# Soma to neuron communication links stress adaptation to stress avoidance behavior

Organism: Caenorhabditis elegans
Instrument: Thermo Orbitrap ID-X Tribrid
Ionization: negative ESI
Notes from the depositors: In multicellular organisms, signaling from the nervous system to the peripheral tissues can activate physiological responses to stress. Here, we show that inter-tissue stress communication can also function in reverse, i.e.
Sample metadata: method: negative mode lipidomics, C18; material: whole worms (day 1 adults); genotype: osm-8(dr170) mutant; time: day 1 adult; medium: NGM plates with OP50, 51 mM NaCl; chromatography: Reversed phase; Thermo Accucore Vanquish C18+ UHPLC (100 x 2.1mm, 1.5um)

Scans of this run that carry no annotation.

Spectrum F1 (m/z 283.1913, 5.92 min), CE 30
over 50% | 283.264
up to 10% | 283.184,283.199,283.347

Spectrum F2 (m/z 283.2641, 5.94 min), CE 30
over 50% | 283.264
up to 10% | 283.329,283.347

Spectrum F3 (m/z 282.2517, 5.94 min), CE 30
over 50% | 282.252
up to 10% | 54.841,59.475,73.630,95.688,107.001,205.367,250.794

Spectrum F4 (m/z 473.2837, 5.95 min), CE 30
over 50% | 473.281
10 to 50% | 59.014,87.009
up to 10% | 51.841,54.792,60.740,72.801,98.277

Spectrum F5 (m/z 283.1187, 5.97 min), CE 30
over 50% | 283.264
up to 10% | 282.252,283.184,283.199,283.347

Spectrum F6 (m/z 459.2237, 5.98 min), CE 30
over 50% | 59.014
10 to 50% | 140.169,283.265,301.322,385.349

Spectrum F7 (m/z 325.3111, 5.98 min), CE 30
over 50% | 325.314
10 to 50% | 83.969,87.009,281.212

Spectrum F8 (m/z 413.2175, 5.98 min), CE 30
over 50% | 59.014
10 to 50% | 158.132,257.960,279.158

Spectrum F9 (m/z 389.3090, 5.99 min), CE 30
over 50% | 59.014
up to 10% | 59.221,87.008,89.473,94.343,233.618,276.197

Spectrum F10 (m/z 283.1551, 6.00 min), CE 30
over 50% | 283.264
up to 10% | 283.184,283.199,283.347

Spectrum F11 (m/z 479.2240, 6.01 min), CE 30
over 50% | 59.014,97.086,206.780,298.014,422.826,429.082

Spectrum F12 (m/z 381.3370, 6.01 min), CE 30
over 50% | 381.340
10 to 50% | 55.708,136.682,194.576,217.004,283.263

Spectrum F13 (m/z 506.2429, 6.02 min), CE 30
over 50% | 61.988
up to 10% | 62.102,63.468,66.360,79.784,95.340,115.760,140.552

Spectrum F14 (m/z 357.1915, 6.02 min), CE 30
over 50% | 59.014,87.009,357.187
10 to 50% | 154.964,218.089,315.309

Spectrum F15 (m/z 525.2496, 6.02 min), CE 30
over 50% | 359.154,427.215,465.229
10 to 50% | 360.157,428.214,443.247
up to 10% | 61.988,82.881,99.007

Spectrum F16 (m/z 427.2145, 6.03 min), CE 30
over 50% | 427.216
up to 10% | 57.972,59.014,103.113,157.798,159.824,208.854

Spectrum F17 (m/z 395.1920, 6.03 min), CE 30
over 50% | 58.126,59.463,80.926,95.488

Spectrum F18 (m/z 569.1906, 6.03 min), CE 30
over 50% | 283.264,401.086,422.316,493.145,509.168
10 to 50% | 373.874

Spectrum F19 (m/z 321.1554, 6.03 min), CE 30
over 50% | 59.014
10 to 50% | 57.034,79.904,140.969,234.853

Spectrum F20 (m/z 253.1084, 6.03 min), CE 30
over 50% | 209.155
10 to 50% | 97.886,118.897

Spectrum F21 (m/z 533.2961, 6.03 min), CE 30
over 50% | 59.014,89.025,361.133
10 to 50% | 57.035,87.009

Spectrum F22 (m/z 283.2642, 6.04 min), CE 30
over 50% | 283.264
up to 10% | 283.184,283.199,283.347

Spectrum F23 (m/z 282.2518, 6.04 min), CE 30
over 50% | 282.252
up to 10% | 61.719,170.921,185.880,228.576

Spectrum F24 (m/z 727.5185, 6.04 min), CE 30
over 50% | 359.153,427.216
10 to 50% | 443.249
up to 10% | 119.151,258.108,344.790,443.321

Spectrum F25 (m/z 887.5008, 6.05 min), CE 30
over 50% | 359.154,427.215
10 to 50% | 360.154,443.247,813.540
up to 10% | 115.948,319.229

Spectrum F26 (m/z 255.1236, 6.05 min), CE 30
over 50% | 173.045,255.123

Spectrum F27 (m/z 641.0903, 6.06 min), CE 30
over 50% | 94.997,173.026,283.264
10 to 50% | 93.063,102.037,108.921,216.888

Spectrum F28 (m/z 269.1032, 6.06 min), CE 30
over 50% | 72.993,94.063,127.103

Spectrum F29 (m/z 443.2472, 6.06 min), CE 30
over 50% | 359.154,427.216
up to 10% | 360.155,443.248

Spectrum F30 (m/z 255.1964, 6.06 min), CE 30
over 50% | 255.198
up to 10% | 173.047

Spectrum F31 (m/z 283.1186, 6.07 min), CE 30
over 50% | 283.264
up to 10% | 283.184,283.199,283.347

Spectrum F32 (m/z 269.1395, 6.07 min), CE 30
over 50% | 135.186

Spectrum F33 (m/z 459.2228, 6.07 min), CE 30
over 50% | 59.014
10 to 50% | 57.064,66.927,283.264,321.383

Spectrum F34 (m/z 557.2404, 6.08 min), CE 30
over 50% | 112.985
10 to 50% | 68.996,108.053,326.812

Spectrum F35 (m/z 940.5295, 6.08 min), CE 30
over 50% | 141.017
up to 10% | 101.946,124.830,282.280,683.305

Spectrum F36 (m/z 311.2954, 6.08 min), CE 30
over 50% | 311.299
10 to 50% | 175.136

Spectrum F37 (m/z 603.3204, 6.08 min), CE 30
over 50% | 97.066,159.067
10 to 50% | 265.145,277.015

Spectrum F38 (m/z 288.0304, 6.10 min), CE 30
over 50% | 59.014
10 to 50% | 203.973,227.974

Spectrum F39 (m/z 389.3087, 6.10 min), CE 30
over 50% | 59.014
up to 10% | 51.577,58.475,87.009,97.639,113.117,146.657

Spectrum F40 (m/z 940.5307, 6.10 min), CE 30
over 50% | 141.017
10 to 50% | 142.021,657.535

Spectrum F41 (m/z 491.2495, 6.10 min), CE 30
over 50% | 59.014,227.105,233.242,417.406

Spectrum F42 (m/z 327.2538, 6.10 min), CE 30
over 50% | 59.014,327.256
10 to 50% | 58.935,102.064

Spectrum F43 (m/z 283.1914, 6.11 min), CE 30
over 50% | 283.264
up to 10% | 283.330,283.346

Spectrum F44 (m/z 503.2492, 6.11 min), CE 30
over 50% | 59.014,359.155,427.218
10 to 50% | 137.072

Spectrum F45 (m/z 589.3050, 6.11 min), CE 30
over 50% | 87.009,145.051,283.264
10 to 50% | 114.105,241.808

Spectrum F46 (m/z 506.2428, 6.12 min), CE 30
over 50% | 61.988
up to 10% | 91.461,130.979,199.412,310.596,492.287

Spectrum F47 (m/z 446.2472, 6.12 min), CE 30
over 50% | 362.154,430.218
10 to 50% | 361.152
up to 10% | 59.014,61.988,249.245,360.154,429.220,446.252

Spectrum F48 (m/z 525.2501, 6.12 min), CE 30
over 50% | 359.155,427.220,465.230
10 to 50% | 61.988,66.962,261.997,313.370,443.249

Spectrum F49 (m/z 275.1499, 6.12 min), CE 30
over 50% | 59.014,275.152
10 to 50% | 60.990,76.063,99.045,106.869,143.072,172.986

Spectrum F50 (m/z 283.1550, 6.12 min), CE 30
over 50% | 283.264
up to 10% | 283.347

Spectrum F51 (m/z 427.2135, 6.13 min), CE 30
over 50% | 427.218
10 to 50% | 75.009
up to 10% | 66.085,97.888,121.031

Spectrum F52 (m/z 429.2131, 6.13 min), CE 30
over 50% | 59.014,429.218
10 to 50% | 60.214,112.666,143.709,280.045

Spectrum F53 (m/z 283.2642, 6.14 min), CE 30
over 50% | 283.264
up to 10% | 283.199,283.347

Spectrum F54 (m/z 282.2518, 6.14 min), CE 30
over 50% | 282.252
up to 10% | 57.002,79.924,82.074,96.932,156.845,255.982,270.966

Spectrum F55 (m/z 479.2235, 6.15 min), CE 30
over 50% | 59.014,140.014,427.837,433.383

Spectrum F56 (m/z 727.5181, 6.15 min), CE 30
over 50% | 359.151,427.216
10 to 50% | 145.053,156.075,275.201,291.759,354.668,443.251,545.728

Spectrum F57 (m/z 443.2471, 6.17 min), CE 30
over 50% | 359.154,427.216
up to 10% | 360.154,443.247

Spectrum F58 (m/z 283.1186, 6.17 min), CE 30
over 50% | 283.264
up to 10% | 283.183,283.347

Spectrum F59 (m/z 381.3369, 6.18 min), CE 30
over 50% | 283.266,381.340
10 to 50% | 85.905,217.005,286.719,337.235

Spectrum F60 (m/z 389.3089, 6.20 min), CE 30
over 50% | 59.014
up to 10% | 57.035,87.009,103.519,273.459
